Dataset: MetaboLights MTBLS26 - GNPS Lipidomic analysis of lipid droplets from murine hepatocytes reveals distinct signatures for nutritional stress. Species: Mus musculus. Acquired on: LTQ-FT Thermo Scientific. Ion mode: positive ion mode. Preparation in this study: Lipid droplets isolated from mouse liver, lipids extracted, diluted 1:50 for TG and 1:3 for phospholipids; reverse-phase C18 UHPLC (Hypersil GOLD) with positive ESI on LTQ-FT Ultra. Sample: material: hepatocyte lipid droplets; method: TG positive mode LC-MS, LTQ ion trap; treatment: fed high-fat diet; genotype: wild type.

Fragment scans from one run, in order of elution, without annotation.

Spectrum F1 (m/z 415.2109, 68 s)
118.9773 100
326.9137 37
295.1310 14
397.2026 11
126.9392 8
132.9828 8
277.0199 5
341.1118 4
279.1184 4
117.0965 3

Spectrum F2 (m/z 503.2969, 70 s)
485.1222 100
362.1905 57
280.9872 35
442.1942 9
415.0084 8
361.2814 7
288.3133 4
270.2310 4
460.2553 3
341.0226 3
298.8076 2
332.8825 2

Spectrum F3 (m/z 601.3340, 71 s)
583.2281 100
415.3598 37
540.1309 17
584.2379 14
541.9510 11
545.5023 11
563.4130 7
341.3184 6
523.5963 6
481.1423 5
473.4984 5
471.5014 5
482.3636 3
301.1818 2
591.7273 2

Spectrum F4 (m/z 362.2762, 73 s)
270.1404 100
344.2736 64
203.0855 43
269.2148 32
120.0835 31
202.1607 27
104.9617 23
129.1306 20
157.1291 20
176.2214 19
140.9179 18
159.1840 16
171.1015 16
121.0072 15
131.0808 15
132.1035 14
158.1785 14
248.2707 14
117.9865 13
91.0937 13
175.0815 12
172.0945 12
106.9549 12
160.0927 11
345.1343 10
189.1380 10
119.0491 9
187.1304 9

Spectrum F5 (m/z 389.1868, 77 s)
104.9572 100
105.9631 65
282.9918 36
282.1255 15
127.0341 13
265.0233 11
107.0638 11
263.9963 10
127.9676 10
371.0686 9
267.1315 6
129.0369 6
119.1002 6
281.1384 5
266.1568 5
146.0759 5
103.1212 4
119.9928 4
147.0607 4
97.0903 3
352.7450 3
109.0787 3
353.7393 3
138.0058 3
120.9521 2
139.0236 2

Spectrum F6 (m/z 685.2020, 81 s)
430.0543 100
428.9825 61
342.0174 35
356.2246 22
667.7092 17
341.1335 16
355.2014 13
670.1349 9
266.9553 6
609.4997 5
371.0482 4
281.0410 4
220.8645 3
369.8602 3

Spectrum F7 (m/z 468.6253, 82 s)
450.3618 100
186.1084 15
184.1009 13
349.1981 10
355.1348 10
342.7727 6
432.9586 5
409.8182 3
255.0000 2
415.0909 2
430.0000 2

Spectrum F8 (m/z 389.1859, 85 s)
104.9629 100
105.9864 64
282.9828 34
281.9683 19
265.0901 17
107.0747 14
126.9181 14
264.0288 9
127.9807 9
118.9868 9
267.0901 8
129.0575 7
371.1341 7
119.9306 5
266.1268 5
144.9962 5
247.0926 4
109.0367 4
97.0094 4
281.0358 3
235.0913 3
103.0048 3
138.0273 3
233.9676 3
246.0733 2
263.0103 2
137.1323 2
121.0388 2

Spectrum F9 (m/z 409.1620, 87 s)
289.1059 100
391.2462 79
379.3208 11
215.1818 7
372.7273 6
391.9091 6
269.2727 5
349.8182 5

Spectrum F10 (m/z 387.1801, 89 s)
104.9488 100
280.9596 31
126.9311 16
262.9633 14
118.9444 9
265.0372 9
144.8969 5
96.9406 5
232.9692 4
244.9509 4
369.0245 3
108.9122 3
136.9765 3
102.9441 2

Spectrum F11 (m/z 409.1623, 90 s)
289.1451 100
390.9677 74
237.2206 8
390.2267 8
259.2727 5
95.0909 5
295.0000 4

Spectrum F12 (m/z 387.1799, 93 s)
104.9534 100
280.9882 27
126.9105 16
262.9478 14
118.9591 9
265.0320 9
144.9273 5
96.8942 5
233.0325 4
244.9656 4
136.9372 3
368.9930 3
109.0137 3
102.9431 3

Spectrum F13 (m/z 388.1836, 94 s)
104.9296 100
105.9355 53
282.0058 38
280.9379 16
126.9203 16
263.8972 11
119.0204 10
370.0467 9
266.1541 7
262.9813 7
127.9877 5
144.8770 5
96.9953 5
265.0668 5
232.9985 5
120.0229 4
136.9008 4
246.1362 4
103.0307 3
146.0715 2

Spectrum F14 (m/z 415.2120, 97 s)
118.9876 100
326.9203 21
295.0274 15
133.0895 8
277.0125 5
126.9415 5
397.0732 4
341.0617 4
279.1472 2
114.8883 2

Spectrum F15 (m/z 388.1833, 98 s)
104.9657 100
105.9729 53
281.9773 30
126.9088 19
281.0882 16
263.9265 15
369.9697 9
119.0405 9
127.9532 9
96.9822 6
145.0141 6
266.1504 6
263.0391 5
109.0181 5
120.0778 5
265.1179 4
103.0284 3
246.0569 3
233.0841 3
234.0725 2
137.0488 2

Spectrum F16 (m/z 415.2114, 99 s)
119.0020 100
327.0030 20
295.0627 18
126.9491 9
276.9527 7
133.0526 6
397.1732 5
341.0649 4
117.0621 3
328.0262 2
279.1718 2

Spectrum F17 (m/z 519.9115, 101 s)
501.1965 100
502.0350 98
282.0585 78
281.0651 69
483.9712 63
502.9259 58
504.0435 30
510.4058 22
277.1379 17
487.2308 11
221.0000 7
511.0000 6
474.9091 5

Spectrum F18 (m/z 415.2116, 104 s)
119.0881 100
326.9172 16
295.0034 15
132.9429 7
341.1172 5
126.9941 5
279.1290 3
277.0178 3
397.4336 2
173.0978 2
396.8630 2

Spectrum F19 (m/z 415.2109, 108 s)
118.9772 100
326.9083 16
294.9641 12
133.1013 8
277.0085 6
126.9817 6
397.1566 4
279.1888 4
340.9738 3

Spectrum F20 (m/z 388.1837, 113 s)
104.9736 100
106.0327 77
282.1046 34
280.9437 26
264.0354 18
127.0215 16
263.1639 14
119.0452 13
128.0639 12
328.0191 12
369.9758 12
266.2354 8
120.0309 6
96.9590 5
145.0273 5
265.0884 5
234.0237 4
233.1993 3
104.0909 3
97.9156 3
137.0990 2

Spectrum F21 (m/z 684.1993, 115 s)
429.0207 100
341.0195 23
355.0258 22
666.7669 7
281.0000 5
489.0792 3
221.0914 3
266.9016 2
358.7330 2
470.9500 2
445.0843 2

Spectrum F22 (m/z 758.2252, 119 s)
280.9581 100
502.9489 39
429.1057 28
341.0979 9
674.0805 9
740.9183 7
347.1324 6
704.6742 4
686.9611 4
712.2262 4
354.9584 4
574.8182 2

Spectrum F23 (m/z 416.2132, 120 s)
118.9796 100
120.0855 55
296.0676 18
328.0710 18
134.0945 7
280.1346 6
127.0540 6
133.1175 6
295.0479 5
397.6839 4
278.0926 4
398.2782 4
259.1072 4
328.9801 3
327.0805 3
109.0425 3
381.3680 2
279.1508 2
152.0774 2
248.1842 2

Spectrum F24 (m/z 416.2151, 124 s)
118.9707 100
120.0435 53
327.9166 20
294.9729 11
132.9486 10
296.1146 9
398.0887 9
127.0457 6
278.1559 4
399.3690 3
342.0003 3
127.9458 3
326.9716 3
329.0366 3
117.1083 2

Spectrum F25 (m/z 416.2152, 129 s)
118.9839 100
120.0542 70
328.0132 14
296.1090 13
295.1262 9
398.0738 7
398.8972 4
132.9958 4
134.1091 4
128.0588 3
260.0691 3
276.9505 3
278.0087 3
151.0458 2

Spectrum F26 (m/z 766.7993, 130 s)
749.2333 100
744.1307 16
663.8660 15
379.2164 10
748.5019 10
750.4546 5
658.4546 4

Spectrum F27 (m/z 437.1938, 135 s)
303.0782 100
419.2668 29
407.3790 8
395.2548 7
393.8207 7
419.9061 6
390.7326 6
177.0511 5
301.0395 4
402.4046 4
392.1313 4
401.2289 3

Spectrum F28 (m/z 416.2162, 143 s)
118.9861 100
119.9639 73
327.9484 21
296.0643 17
127.0050 14
295.0746 11
398.1877 7
133.0697 6
277.9769 5
134.0929 5
247.9144 3
328.9963 3
127.9402 3
117.0656 2
342.1314 2
108.9219 2
279.1695 2

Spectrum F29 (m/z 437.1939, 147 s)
303.1508 100
418.9772 32
419.7462 18
391.1928 17
287.0533 8
310.8999 7
392.4409 6
308.8283 5
418.2760 5
378.8629 4
230.9656 4
265.2239 3
362.6766 3
128.9561 3
343.9518 3

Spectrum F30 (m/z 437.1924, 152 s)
303.1450 100
419.4501 20
392.1939 13
391.1582 13
418.4502 9
300.9477 8
420.4578 5
318.9547 4
338.0426 4
402.3203 4
310.8582 3
